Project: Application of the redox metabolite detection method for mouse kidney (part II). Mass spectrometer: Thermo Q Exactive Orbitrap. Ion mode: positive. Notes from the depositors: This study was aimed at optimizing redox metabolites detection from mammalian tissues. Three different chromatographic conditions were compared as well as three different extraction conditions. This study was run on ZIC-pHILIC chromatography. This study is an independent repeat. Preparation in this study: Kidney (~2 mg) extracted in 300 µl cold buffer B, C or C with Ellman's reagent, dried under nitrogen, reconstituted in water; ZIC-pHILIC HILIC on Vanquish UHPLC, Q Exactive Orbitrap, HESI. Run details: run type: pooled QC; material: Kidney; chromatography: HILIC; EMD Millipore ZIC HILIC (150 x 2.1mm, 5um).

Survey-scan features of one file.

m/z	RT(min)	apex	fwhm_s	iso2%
344.855	20.23	4.0e4	13	-
446.768	20.23	3.5e4	6	-
204.123	20.23	2.9e4	25	-
322.832	20.26	3.4e5	33	-
388.804	20.26	1.8e5	18	-
428.797	20.26	1.2e5	15	-
268.863	20.26	1.0e5	21	-
324.830	20.26	8.0e4	28	-
450.805	20.26	6.7e4	15	-
512.805	20.26	5.8e4	12	-
284.876	20.26	4.8e4	15	-
488.761	20.26	4.1e4	24	-
476.795	20.26	3.6e4	18	-
390.877	20.26	3.4e4	10	-
80.954	20.26	3.2e4	12	-
424.775	20.26	3.1e4	10	-
366.822	20.28	1.4e5	49	-
444.771	20.28	1.2e5	18	-
344.840	20.28	1.1e5	45	-
406.776	20.28	5.2e4	25	-
446.795	20.28	4.4e4	43	-
368.820	20.28	4.0e4	31	-
277.180	20.28	3.2e4	36	-
150.027	20.28	3.1e4	9	-
404.778	20.31	1.7e5	45	-
590.779	20.31	7.8e4	36	-
526.717	20.31	7.4e4	24	-
384.794	20.31	6.3e4	40	-
628.735	20.31	5.0e4	37	-
360.829	20.31	4.4e4	37	-
480.762	20.31	4.1e4	39	-
610.692	20.31	4.0e4	16	-
125.107	20.31	3.1e4	30	-
284.837	20.33	1.7e5	45	-
504.735	20.33	5.5e4	34	-
626.665	20.33	4.7e4	33	-
612.761	20.33	4.2e4	15	-
420.798	20.33	4.0e4	28	-
403.233	20.33	2.9e4	19	-
340.804	20.36	8.2e4	37	-
460.745	20.36	7.7e4	37	-
750.673	20.36	3.3e4	15	-
604.691	20.36	3.1e4	37	-
552.707	20.36	3.0e4	9	-
592.777	20.36	3.0e4	16	-
566.735	20.38	5.2e4	25	-
160.899	20.38	3.8e4	18	-
251.047	20.38	3.3e4	27	-
528.714	20.38	3.1e4	13	-
382.796	20.41	2.1e5	39	-
316.815	20.43	1.3e5	45	-
606.754	20.43	1.1e5	33	-
704.648	20.43	3.3e4	12	-
766.646	20.43	3.2e4	28	-
346.838	20.43	3.1e4	19	-
140.997	20.46	3.2e4	16	-
338.806	20.48	2.9e5	39	-
542.690	20.48	8.1e4	36	-
520.698	20.48	6.0e4	36	-
212.912	20.48	4.5e4	43	-
462.741	20.48	3.3e4	33	-
442.775	20.48	3.0e4	19	-
232.811	20.51	3.4e4	33	-
460.770	20.56	1.3e5	25	-
520.709	20.56	5.9e4	24	-
560.690	20.56	4.1e4	37	-
318.813	20.56	3.6e4	22	-
193.122	20.56	3.5e4	43	-
313.310	20.56	3.3e4	40	-
276.831	20.58	2.1e5	30	-
420.752	20.58	1.7e5	33	-
243.981	20.58	1.2e5	37	-
338.832	20.58	1.1e5	28	-
498.726	20.58	8.1e4	25	-
482.752	20.58	8.1e4	33	-
180.872	20.58	5.5e4	34	-
598.682	20.58	4.9e4	24	-
682.665	20.58	4.7e4	25	-
646.707	20.58	4.3e4	22	-
642.639	20.58	3.5e4	33	-
123.080	20.58	3.5e4	45	-
760.638	20.58	3.4e4	16	-
440.750	20.58	3.4e4	30	-
430.765	20.58	3.2e4	16	-
576.664	20.58	2.9e4	7	-
314.787	20.61	3.3e5	25	-
354.780	20.61	2.5e5	27	-
622.727	20.61	1.1e5	28	-
138.919	20.61	1.0e5	34	-
436.726	20.61	9.9e4	27	-
560.727	20.61	9.7e4	21	-
544.753	20.61	9.4e4	33	-
332.789	20.61	8.8e4	33	-
454.727	20.61	7.2e4	37	-
278.830	20.61	6.7e4	27	-
476.719	20.61	6.1e4	31	-
558.664	20.61	5.9e4	24	-
378.786	20.61	5.9e4	24	-
782.621	20.61	4.9e4	22	-
744.664	20.61	4.5e4	22	-
